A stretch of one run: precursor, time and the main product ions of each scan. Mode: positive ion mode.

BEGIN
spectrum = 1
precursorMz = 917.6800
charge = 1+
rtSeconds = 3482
#质荷比,相对强度
310.2191,0.16
431.1642,0.22
469.3828,0.23
470.3702,0.91
471.4542,0.99
486.2610,0.33
501.2655,0.16
504.7286,0.17
529.3667,0.22
549.7021,0.15
564.5779,0.23
631.4941,0.37
633.6326,0.15
635.4758,0.28
710.7588,0.23
711.4740,0.16
725.6393,0.15
787.8748,0.14
805.2914,0.35
806.3359,0.20
845.8868,0.17
847.4031,0.14
859.9141,0.14
861.6323,0.88
862.2848,0.52
888.2472,0.14
899.5807,1.00
900.6462,0.75
END

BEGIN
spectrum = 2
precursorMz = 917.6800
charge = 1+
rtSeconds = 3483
#质荷比,相对强度
316.3036,0.15
469.4015,0.85
470.4387,1.00
471.5623,0.14
530.5714,0.16
531.5557,0.14
543.4022,0.11
577.6365,0.11
587.6743,0.17
631.4991,0.37
665.6333,0.11
698.7799,0.12
710.4531,0.17
711.5840,0.19
767.4379,0.11
771.9058,0.10
774.0010,0.09
806.4413,0.11
844.1381,0.15
853.6676,0.10
855.6765,0.15
858.1554,0.16
859.4641,0.13
861.7067,0.69
862.4622,0.13
864.9111,0.14
885.6857,0.11
899.7401,0.61
END

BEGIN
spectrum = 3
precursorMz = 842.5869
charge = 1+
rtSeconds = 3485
#质荷比,相对强度
184.1523,0.04
367.3355,0.03
369.2333,0.10
467.3535,0.04
471.4807,0.04
523.4576,0.06
549.6326,0.05
596.3246,0.03
604.4914,0.03
636.4521,0.05
657.8137,0.05
679.3900,0.04
700.6908,0.04
727.2877,0.04
731.3700,0.27
735.4803,0.04
744.8481,0.04
747.6608,0.03
751.5999,0.08
768.6123,0.03
777.4655,0.04
784.7155,0.03
787.4973,1.00
797.3859,0.05
807.7700,0.23
809.7739,0.03
824.5002,0.23
825.4849,0.22
END

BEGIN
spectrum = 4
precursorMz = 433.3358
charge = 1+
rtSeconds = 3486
#质荷比,相对强度
95.0864,0.04
98.9852,0.12
109.1024,0.04
147.1182,0.10
149.0249,1.00
154.1234,0.02
161.1343,0.02
171.1510,0.05
244.9996,0.13
321.0318,0.05
377.0950,0.10
415.3949,0.02
END

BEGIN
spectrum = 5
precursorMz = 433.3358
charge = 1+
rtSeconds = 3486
#质荷比,相对强度
85.0929,0.42
99.0579,0.16
127.0560,0.65
141.0381,0.71
148.9950,0.35
167.1310,0.02
171.1567,0.03
274.2548,0.06
275.1099,0.90
279.1088,0.03
287.2073,0.04
289.0910,1.00
293.2344,0.28
307.1859,0.32
320.8547,0.11
322.9937,0.07
335.3513,0.03
348.3231,0.03
363.3554,0.02
377.0995,0.38
378.0948,0.02
383.3961,0.03
397.3333,0.06
398.3960,0.02
405.3971,0.03
414.7450,0.03
415.4258,0.36
416.3845,0.12
END

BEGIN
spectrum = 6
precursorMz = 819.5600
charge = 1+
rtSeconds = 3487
#质荷比,相对强度
163.1134,0.07
164.1159,0.03
184.0752,0.14
203.1448,0.03
219.1764,1.00
220.1799,0.74
221.1832,0.16
END

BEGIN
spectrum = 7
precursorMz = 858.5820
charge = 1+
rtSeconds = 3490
#质荷比,相对强度
92.0770,0.04
184.0747,0.12
195.0380,0.17
219.1747,0.08
261.1153,0.04
288.1921,0.04
306.8778,0.05
311.2952,0.05
319.8088,0.04
349.1712,0.04
367.2986,0.04
385.3449,0.04
504.5697,0.04
576.0303,1.00
620.0170,0.16
637.2751,0.05
650.7297,0.05
672.4769,0.04
673.4573,0.04
712.5063,0.04
845.9273,0.04
END

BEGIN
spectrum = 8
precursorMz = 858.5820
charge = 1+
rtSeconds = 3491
#质荷比,相对强度
195.0545,0.06
219.1305,0.10
311.3195,0.08
480.2471,0.09
575.8591,0.12
620.0222,1.00
621.3110,0.06
633.7317,0.09
639.4780,0.05
640.4050,0.05
673.6786,0.05
690.3315,0.07
704.1919,0.09
718.2256,0.12
732.2780,0.19
745.4852,0.05
746.2385,0.16
747.2848,0.05
760.1665,0.11
774.2426,0.26
788.2439,0.21
801.5408,0.15
802.3373,0.31
816.3251,0.07
823.7065,0.05
839.6627,0.13
840.7411,0.18
841.6049,0.12
END

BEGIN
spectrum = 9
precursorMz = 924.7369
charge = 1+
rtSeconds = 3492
#质荷比,相对强度
299.9204,0.22
436.4670,0.32
532.5370,0.20
535.3656,0.24
543.6138,0.24
553.4614,0.32
555.6118,0.24
601.6389,0.28
607.7051,0.47
628.5273,0.24
637.8544,0.21
645.5247,0.23
665.9568,0.23
706.5741,1.00
753.9587,0.34
798.6229,0.30
803.8018,0.24
838.6329,0.33
851.6348,0.20
864.5724,0.25
868.7407,0.85
869.4052,0.23
882.8662,0.28
889.8015,0.45
898.8721,0.47
906.2512,0.39
906.9089,0.31
907.8829,0.41
END

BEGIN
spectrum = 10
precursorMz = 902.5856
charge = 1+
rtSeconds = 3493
#质荷比,相对强度
120.9298,0.02
136.8741,0.02
229.1338,0.03
270.3181,0.05
279.0740,0.02
284.2970,0.03
351.3909,0.02
390.7451,0.02
457.2139,0.02
486.4076,1.00
508.6670,0.02
621.2921,0.14
664.6951,0.02
END

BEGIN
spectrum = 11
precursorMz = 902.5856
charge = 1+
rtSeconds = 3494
#质荷比,相对强度
486.4525,1.00
603.6968,0.15
621.4310,0.29
844.6232,0.03
846.3724,0.03
884.8538,0.06
885.6505,0.04
END

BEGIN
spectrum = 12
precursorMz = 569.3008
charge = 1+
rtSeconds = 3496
#质荷比,相对强度
401.1104,0.18
457.1741,1.00
513.2373,0.18
END

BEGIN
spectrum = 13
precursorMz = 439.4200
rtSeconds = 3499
#质荷比,相对强度
95.0866,0.04
109.1024,0.04
183.1762,0.04
327.0814,0.28
383.1448,1.00
383.2592,0.03
END

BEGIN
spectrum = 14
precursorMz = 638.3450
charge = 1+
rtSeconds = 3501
#质荷比,相对强度
90.9371,0.02
91.8894,0.02
205.0264,0.02
211.8183,0.02
266.9971,0.02
337.0295,0.06
338.0357,0.02
340.0618,0.02
393.0901,0.11
394.0920,0.08
469.1150,0.04
470.1223,0.03
525.1863,0.11
526.1884,0.25
566.4219,0.02
581.2494,0.15
582.2510,1.00
583.1863,0.11
592.2941,0.02
END

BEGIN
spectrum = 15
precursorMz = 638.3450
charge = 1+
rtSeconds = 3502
#质荷比,相对强度
526.3760,0.03
581.2172,0.16
582.3135,1.00
583.3204,0.06
620.7609,0.08
621.4150,0.50
END

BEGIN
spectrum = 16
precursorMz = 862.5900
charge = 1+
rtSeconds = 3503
#质荷比,相对强度
104.0721,0.09
107.0941,0.04
118.0873,0.05
146.0992,0.04
171.0416,0.05
184.0752,0.40
197.9233,0.04
219.1759,0.17
220.1792,0.08
224.7722,0.05
228.1881,0.05
300.7387,0.05
309.2797,0.04
314.3074,0.26
315.3114,1.00
316.3148,0.87
317.3137,0.07
414.9276,0.06
580.7800,0.06
701.1191,0.05
752.5007,0.06
END

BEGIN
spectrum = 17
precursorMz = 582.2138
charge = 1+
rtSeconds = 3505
#质荷比,相对强度
237.0533,0.32
311.2305,0.07
371.1390,0.07
509.5948,0.04
510.6117,0.02
525.2698,0.04
526.2344,0.10
533.1660,1.00
563.6040,0.05
564.5386,0.05
END

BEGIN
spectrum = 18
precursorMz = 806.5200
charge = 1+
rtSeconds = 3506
#质荷比,相对强度
152.0082,0.04
184.0752,0.10
219.1765,0.04
241.1589,0.03
370.1777,0.18
588.3469,0.14
806.5157,1.00
END

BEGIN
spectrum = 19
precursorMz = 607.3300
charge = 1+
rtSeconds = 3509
#质荷比,相对强度
223.0541,0.08
224.0570,0.07
225.0568,0.02
241.0655,0.04
242.0689,0.03
279.1172,0.40
280.1207,0.45
281.1230,0.22
297.1275,0.07
298.1313,0.09
299.1338,0.04
335.1815,0.03
336.1838,0.04
337.1869,0.04
343.0896,0.04
344.0938,0.05
345.0971,0.02
354.1931,0.03
355.1973,0.02
361.1002,0.02
362.1028,0.04
363.1073,0.03
401.1609,0.03
418.1719,0.02
494.1959,0.06
495.2003,0.07
551.2643,0.04
607.3277,1.00
END

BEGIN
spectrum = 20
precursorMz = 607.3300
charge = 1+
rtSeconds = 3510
#质荷比,相对强度
159.0344,0.03
215.1431,0.04
223.0510,0.06
224.1278,0.04
241.0976,0.08
242.0905,0.07
271.2771,0.06
272.2451,0.12
273.2529,0.08
279.1243,0.23
280.1352,0.23
281.1311,0.08
297.1362,0.08
298.1546,0.09
299.1426,0.03
323.3965,0.03
335.2203,0.16
336.2049,0.28
337.2098,0.20
354.2319,0.05
438.2878,0.04
493.2380,0.04
494.2590,0.16
495.3011,0.18
549.4952,0.03
550.3544,0.23
551.3846,1.00
589.6559,0.06
END

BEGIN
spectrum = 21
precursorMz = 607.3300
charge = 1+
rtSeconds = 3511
#质荷比,相对强度
223.0382,0.06
224.0063,0.05
241.0289,0.09
242.0547,0.07
243.1185,0.04
271.2111,0.08
272.1943,0.13
273.2011,0.08
279.0854,0.24
280.0964,0.24
281.0970,0.07
297.0345,0.10
298.1160,0.09
335.1746,0.17
336.1664,0.30
337.1671,0.22
343.1354,0.04
354.2605,0.05
400.1996,0.04
401.1798,0.03
438.1303,0.04
493.2494,0.06
494.2425,0.21
495.2852,0.21
549.3314,0.04
550.3383,0.27
551.3298,1.00
589.5797,0.06
END

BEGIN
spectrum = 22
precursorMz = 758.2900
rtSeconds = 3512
#质荷比,相对强度
184.0131,0.66
281.0830,0.05
294.2650,0.10
429.1122,0.03
476.0798,0.13
503.1478,0.08
508.0822,0.03
519.1412,0.02
520.0527,1.00
534.1129,0.05
576.1878,0.04
590.1362,0.10
604.1271,0.18
618.0631,0.24
632.1763,0.20
646.2626,0.26
660.1891,0.29
664.3965,0.08
674.2037,0.24
688.3273,0.18
700.8967,0.03
701.6714,0.03
702.2959,0.19
716.3341,0.07
726.6064,0.04
739.6970,0.04
740.5762,0.09
741.7173,0.04
END

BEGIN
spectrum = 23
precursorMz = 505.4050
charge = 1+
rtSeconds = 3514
#质荷比,相对强度
135.0816,0.02
197.2469,0.03
253.1466,0.04
268.1781,0.02
281.2512,0.05
293.3231,0.04
311.9010,0.03
312.7542,0.03
347.6531,0.03
363.4026,0.05
371.2899,0.02
378.9440,0.03
389.4029,0.04
400.2419,0.03
407.1089,0.03
433.5219,0.07
434.5338,0.04
445.4231,0.04
455.4375,0.04
459.5446,0.03
463.4687,0.02
468.7761,0.03
469.8424,0.04
477.6581,0.02
487.4813,1.00
488.5083,0.46
489.4741,0.05
497.5241,0.05
END

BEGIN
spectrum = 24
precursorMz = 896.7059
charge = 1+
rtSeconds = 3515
#质荷比,相对强度
256.2834,0.14
283.3369,0.61
289.2493,0.12
353.4088,0.14
382.2720,0.14
391.6796,0.15
411.6595,0.16
460.4187,0.13
507.5997,0.11
543.7353,0.15
570.5337,0.17
583.5782,0.25
603.7444,0.18
605.6313,0.15
621.4539,0.12
665.8290,0.11
673.3876,0.11
678.3942,0.45
749.7880,0.14
771.5258,0.12
823.4435,0.12
836.6996,0.12
840.5028,0.58
842.8699,0.12
847.8713,0.16
851.6432,0.21
878.7411,1.00
879.8348,0.58
END

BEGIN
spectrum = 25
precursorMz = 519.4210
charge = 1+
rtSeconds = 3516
#质荷比,相对强度
151.1512,0.02
179.2025,0.04
237.2199,0.02
253.3092,0.03
254.2919,0.07
255.2996,0.06
281.2444,0.12
284.1892,0.02
307.3032,0.03
373.4011,0.02
429.4956,0.03
445.4138,0.05
446.4821,0.04
459.4637,0.02
463.3805,0.12
465.5449,0.03
476.1022,0.09
477.4326,0.05
483.6878,0.07
487.5418,0.03
500.5373,0.11
501.5353,1.00
502.5147,0.15
503.4803,0.02
END

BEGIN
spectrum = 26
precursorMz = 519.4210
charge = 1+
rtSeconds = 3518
#质荷比,相对强度
151.1533,0.02
161.0886,0.02
191.2186,0.02
225.2737,0.02
237.2450,0.04
249.3090,0.03
253.3158,0.03
254.2215,0.08
255.2478,0.04
281.2179,0.14
284.1634,0.02
307.2686,0.04
308.2953,0.03
393.4297,0.03
407.4229,0.05
435.3236,0.03
445.5068,0.05
447.5063,0.20
463.2758,0.16
474.4878,0.02
476.0412,0.12
477.4623,0.06
483.5227,0.09
491.7050,0.10
500.5800,0.14
501.5603,1.00
502.5996,0.22
END

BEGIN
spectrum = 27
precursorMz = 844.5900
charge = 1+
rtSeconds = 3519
#质荷比,相对强度
219.2101,0.06
309.3063,0.08
408.3268,0.06
498.4106,0.05
620.3864,0.08
626.6039,0.15
638.3932,0.11
639.3954,0.04
676.8121,0.03
711.8813,0.03
731.5625,0.04
732.6985,0.36
733.4803,0.08
738.6362,0.04
770.5657,0.05
781.6709,0.06
785.6494,0.06
787.8645,0.20
788.5962,1.00
789.5907,0.09
798.0267,0.04
799.7694,0.03
803.8728,0.04
809.8822,0.23
815.7714,0.05
825.7233,0.05
826.5922,0.31
827.7363,0.20
END

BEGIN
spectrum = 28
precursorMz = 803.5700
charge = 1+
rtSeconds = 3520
#质荷比,相对强度
105.1077,0.03
134.8488,0.03
184.0762,0.06
219.1764,1.00
220.1801,0.77
221.1835,0.21
228.9335,0.03
257.1329,0.04
279.1517,0.03
302.0627,0.04
458.1848,0.04
491.2256,0.04
672.3774,0.04
679.9049,0.04
789.0696,0.05
END

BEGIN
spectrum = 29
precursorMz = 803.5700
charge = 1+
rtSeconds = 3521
#质荷比,相对强度
203.1026,0.08
204.1448,0.06
219.1666,1.00
220.1367,0.89
221.1276,0.26
505.4630,0.03
561.0888,0.04
562.2665,0.02
618.2054,0.03
673.5308,0.02
674.4850,0.04
729.6243,0.05
730.4840,0.10
784.8311,0.04
785.8882,0.12
786.5900,0.43
END

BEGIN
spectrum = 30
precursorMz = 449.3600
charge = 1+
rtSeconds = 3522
#质荷比,相对强度
85.1098,0.34
100.1173,0.17
111.1481,0.03
142.1534,0.69
149.0822,0.11
150.0823,0.05
150.9777,0.04
243.1761,0.03
289.0638,0.41
290.1824,0.90
291.2108,1.00
307.3540,0.09
308.2376,0.21
309.1996,0.33
351.3884,0.03
393.4323,0.05
404.3604,0.02
413.4207,0.05
431.5248,0.35
432.3974,0.02
END

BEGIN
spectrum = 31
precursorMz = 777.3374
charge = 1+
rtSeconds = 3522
#质荷比,相对强度
184.2021,0.05
364.3425,0.05
386.2657,0.05
387.4036,0.04
388.4633,0.07
390.3209,0.09
391.3496,0.20
392.4449,0.13
434.6573,0.05
476.4270,0.05
503.9549,0.06
510.2993,0.05
521.5393,0.06
594.7440,0.05
608.6266,0.04
632.6738,0.04
661.5758,0.04
675.5470,0.06
713.1703,0.05
717.7142,0.05
719.7495,0.11
720.7484,0.04
721.5735,0.06
722.3582,0.04
742.0664,0.13
745.7474,0.06
759.4108,0.74
760.4246,1.00
END

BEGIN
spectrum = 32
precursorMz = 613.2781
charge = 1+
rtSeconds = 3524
#质荷比,相对强度
239.2621,0.39
311.3395,0.04
340.0409,0.20
500.3014,0.10
501.3224,0.09
555.4052,0.12
556.4036,1.00
557.3890,0.99
558.4480,0.03
594.5022,0.04
595.6693,0.25
596.2917,0.85
END

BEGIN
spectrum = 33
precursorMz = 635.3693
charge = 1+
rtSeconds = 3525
#质荷比,相对强度
161.0843,0.05
187.1115,0.03
225.0756,0.17
243.1022,0.11
253.1241,0.22
281.1400,0.04
309.2015,0.04
337.2391,0.17
365.2415,0.04
429.2363,1.00
430.2473,0.02
579.3827,0.20
617.5792,0.03
END

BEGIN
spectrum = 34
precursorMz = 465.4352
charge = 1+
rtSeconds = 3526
#质荷比,相对强度
125.1028,0.02
225.1475,0.02
239.1939,0.02
253.2453,0.03
267.2347,0.02
281.2900,0.03
295.2558,0.02
297.2838,0.03
357.4159,0.08
375.3828,0.40
393.4095,1.00
411.4262,0.15
447.4634,0.21
END

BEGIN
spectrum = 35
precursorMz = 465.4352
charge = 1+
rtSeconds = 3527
#质荷比,相对强度
111.0946,0.03
125.0741,0.02
139.1193,0.02
225.2178,0.02
253.2143,0.02
267.2566,0.02
295.2914,0.03
297.2477,0.03
309.3416,0.02
357.3723,0.08
375.3855,0.42
391.3857,0.03
393.3504,1.00
393.9931,0.04
411.3568,0.14
447.4703,0.24
END

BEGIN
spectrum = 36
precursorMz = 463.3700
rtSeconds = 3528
#质荷比,相对强度
100.1356,0.09
141.1258,0.20
142.1117,0.10
155.0967,0.12
156.1260,0.08
167.1548,0.03
182.9402,0.04
277.1364,0.04
289.2043,0.09
290.1824,0.19
291.1518,0.17
295.1663,0.13
303.2490,0.06
304.1920,0.14
305.2736,0.20
308.2575,0.12
309.2885,0.13
322.2227,0.11
323.3069,0.17
333.1174,0.09
351.1497,0.39
391.4379,0.08
407.3336,0.07
409.3939,0.08
417.4945,0.04
435.4518,0.14
445.4467,1.00
446.3442,0.22
END

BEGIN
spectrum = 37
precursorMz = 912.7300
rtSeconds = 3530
#质荷比,相对强度
231.2747,0.19
289.3500,0.27
291.3263,0.15
339.2598,0.20
452.2797,0.17
493.6826,0.38
532.2794,0.18
536.9575,0.18
628.2048,0.38
629.8233,0.57
645.2903,0.36
646.7056,0.33
651.5807,0.25
663.6865,0.23
687.6143,0.24
694.3403,0.19
706.7300,1.00
710.7936,0.34
724.4398,0.31
730.6378,0.19
758.7208,0.48
779.1160,0.42
856.4724,0.34
857.4286,0.25
859.5544,0.18
880.7170,0.19
882.7274,0.24
894.7643,1.00
END

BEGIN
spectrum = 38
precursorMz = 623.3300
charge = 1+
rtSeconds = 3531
#质荷比,相对强度
117.0112,1.00
147.0220,0.15
147.1183,0.42
148.1216,0.21
159.0221,0.18
165.0328,0.18
189.1655,0.06
211.0542,0.09
215.0850,0.12
223.0546,0.12
239.0488,0.09
245.0000,0.33
246.0029,0.08
279.1185,0.06
280.1206,0.11
321.0320,0.10
322.0351,0.06
353.1904,0.10
361.1000,0.16
377.0952,0.14
378.0982,0.16
417.1628,0.15
433.1589,0.60
434.1617,0.97
435.1638,0.31
566.2552,0.12
567.2587,0.13
623.3221,0.74
END

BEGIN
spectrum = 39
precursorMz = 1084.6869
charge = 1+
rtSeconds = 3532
#质荷比,相对强度
283.2563,0.06
336.9164,0.04
452.1674,0.13
506.6777,0.05
569.4711,0.06
670.6045,0.10
673.7472,0.06
690.7614,0.04
697.6359,0.08
701.6255,0.07
822.5344,0.05
881.5349,0.09
889.7114,0.09
893.1147,0.06
957.0439,0.04
972.6689,0.11
983.5928,0.04
1008.0063,0.05
1011.6766,0.78
1012.3246,0.08
1026.7521,0.05
1027.7473,0.05
1028.6534,0.47
1029.2701,0.06
1049.9290,0.07
1066.4366,0.14
1067.7382,1.00
1068.3448,0.07
END

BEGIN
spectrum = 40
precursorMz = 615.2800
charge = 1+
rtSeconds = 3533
#质荷比,相对强度
241.2865,0.07
340.0653,0.07
341.0905,0.03
342.0644,0.13
349.0598,0.03
405.2492,0.22
543.4780,0.02
558.5752,0.05
559.4669,0.09
569.3646,0.02
570.3663,0.57
580.1220,0.02
596.6632,0.06
597.6625,0.27
598.2966,1.00
END

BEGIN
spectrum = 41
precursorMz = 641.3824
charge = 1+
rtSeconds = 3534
#质荷比,相对强度
195.0066,0.51
196.0308,0.05
225.0529,0.10
227.1582,0.08
228.1330,0.05
249.2121,0.05
267.2916,0.47
283.2707,0.16
339.9353,0.23
341.3254,0.04
409.7510,0.04
435.0069,0.09
438.5022,0.12
449.2644,0.04
451.4336,0.06
452.3549,0.05
508.5937,0.07
522.6193,0.11
536.3850,0.13
564.5728,0.17
577.9046,0.06
583.5900,0.07
585.4281,0.10
605.5011,0.06
606.6114,0.05
622.9468,0.13
623.7818,0.92
624.5126,1.00
END

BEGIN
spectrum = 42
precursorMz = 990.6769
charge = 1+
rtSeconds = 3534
#质荷比,相对强度
144.9509,0.02
149.0605,0.04
192.8938,0.03
205.1232,0.05
219.1763,0.42
297.1564,0.02
323.1509,0.07
379.2162,0.05
415.1834,0.02
421.2229,0.02
456.8101,0.02
471.2057,1.00
527.2680,0.50
563.2317,0.23
583.3320,0.59
608.8636,0.02
619.2378,0.03
619.3083,0.05
637.2700,0.06
639.3928,0.17
641.8405,0.02
675.3618,0.08
682.8298,0.02
695.4559,0.15
722.4172,0.02
731.4291,0.06
787.4713,0.03
932.0096,0.02
END

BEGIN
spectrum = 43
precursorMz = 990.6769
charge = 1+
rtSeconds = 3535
#质荷比,相对强度
471.2204,0.31
527.2803,0.17
563.2142,0.09
583.3625,0.23
619.3688,0.07
635.3876,0.02
636.6008,0.22
637.2997,1.00
637.9432,0.04
639.3839,0.04
675.3551,0.05
691.3530,0.02
692.6708,0.20
693.3582,0.60
694.0360,0.04
695.7366,0.05
731.4097,0.05
748.5184,0.10
749.4510,0.29
804.7006,0.02
805.5479,0.05
END

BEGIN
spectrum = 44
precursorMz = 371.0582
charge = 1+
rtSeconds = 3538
#质荷比,相对强度
129.1086,0.03
147.0948,0.04
195.0076,0.21
203.1848,0.02
237.1149,0.02
241.0944,0.04
259.1471,0.08
268.2468,0.02
268.9756,0.04
287.0699,0.03
294.9343,0.09
311.0869,0.07
315.1750,0.02
329.0132,1.00
353.1436,0.21
355.0733,0.28
END

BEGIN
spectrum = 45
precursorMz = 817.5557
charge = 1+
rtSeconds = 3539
#质荷比,相对强度
203.1526,0.02
219.1691,0.31
364.2503,0.02
470.2567,0.24
526.2955,0.30
554.4847,0.03
576.3180,0.10
582.3730,0.09
632.3446,0.37
688.4105,1.00
689.0472,0.03
744.4263,0.20
772.5710,0.31
789.6007,0.03
800.6475,0.05
END

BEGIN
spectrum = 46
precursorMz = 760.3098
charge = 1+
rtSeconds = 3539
#质荷比,相对强度
104.0718,0.02
184.0753,0.26
314.3085,1.00
508.0258,0.04
760.3095,0.91
END

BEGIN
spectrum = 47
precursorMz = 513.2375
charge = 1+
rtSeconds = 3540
#质荷比,相对强度
345.0475,0.35
401.1106,1.00
457.1740,0.99
END

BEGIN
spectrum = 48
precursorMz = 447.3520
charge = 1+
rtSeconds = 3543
#质荷比,相对强度
141.1077,0.68
149.0500,0.11
289.1396,1.00
307.2168,0.29
END

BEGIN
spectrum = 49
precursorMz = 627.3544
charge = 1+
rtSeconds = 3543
#质荷比,相对强度
163.1081,0.07
198.1556,0.04
203.1952,0.04
211.1586,0.10
265.3018,0.07
341.3443,1.00
342.3302,0.24
343.3771,0.05
345.2673,0.23
352.9196,0.04
388.4337,0.05
419.2180,0.08
420.2973,0.10
452.3337,0.04
455.3923,0.04
469.3191,0.09
487.5562,0.03
515.4273,0.10
535.6618,0.04
537.7706,0.04
564.7017,0.07
570.7797,0.05
571.4891,0.40
581.6062,0.07
585.0268,0.09
592.7985,0.06
609.6486,0.48
610.6172,0.24
END

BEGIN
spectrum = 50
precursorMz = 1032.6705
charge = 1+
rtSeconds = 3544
#质荷比,相对强度
285.3380,0.24
411.2076,0.14
547.7034,0.14
596.6361,0.11
598.4030,0.11
606.4689,0.12
627.8200,0.24
638.6052,0.21
644.4174,0.16
647.7410,0.12
660.3936,0.21
688.7034,0.27
739.6970,0.25
745.6730,0.23
772.9818,0.18
781.5914,0.15
814.9209,0.19
818.7977,0.12
852.8141,0.20
902.9976,0.14
929.3337,0.27
938.4568,0.25
959.6549,0.22
966.9043,0.11
976.6505,0.67
986.1482,0.17
997.4991,0.22
1015.0073,1.00
END

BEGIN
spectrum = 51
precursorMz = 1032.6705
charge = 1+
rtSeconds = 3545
#质荷比,相对强度
475.5394,0.26
559.6866,0.15
571.5231,0.20
606.5232,0.20
612.4353,0.32
616.6381,0.27
637.4625,0.32
646.5181,0.15
724.0081,0.42
739.7762,0.17
770.7183,0.22
795.6235,0.20
815.8226,0.34
826.7344,0.15
864.5034,0.48
902.3091,0.25
913.6322,0.21
958.8888,0.33
962.7194,0.29
972.7169,0.16
975.0730,0.23
976.6543,0.44
978.9209,0.16
987.4722,0.14
996.5388,0.44
1014.1572,0.28
1014.9330,1.00
1015.7507,0.50
END

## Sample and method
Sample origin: Mus musculus
Acquired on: LTQ Orbitrap Velos
Preparation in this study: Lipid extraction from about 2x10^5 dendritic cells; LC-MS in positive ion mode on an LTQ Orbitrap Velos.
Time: 0 h
Treatment: untreated
Method: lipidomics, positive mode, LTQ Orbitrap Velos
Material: dendritic cells
Project: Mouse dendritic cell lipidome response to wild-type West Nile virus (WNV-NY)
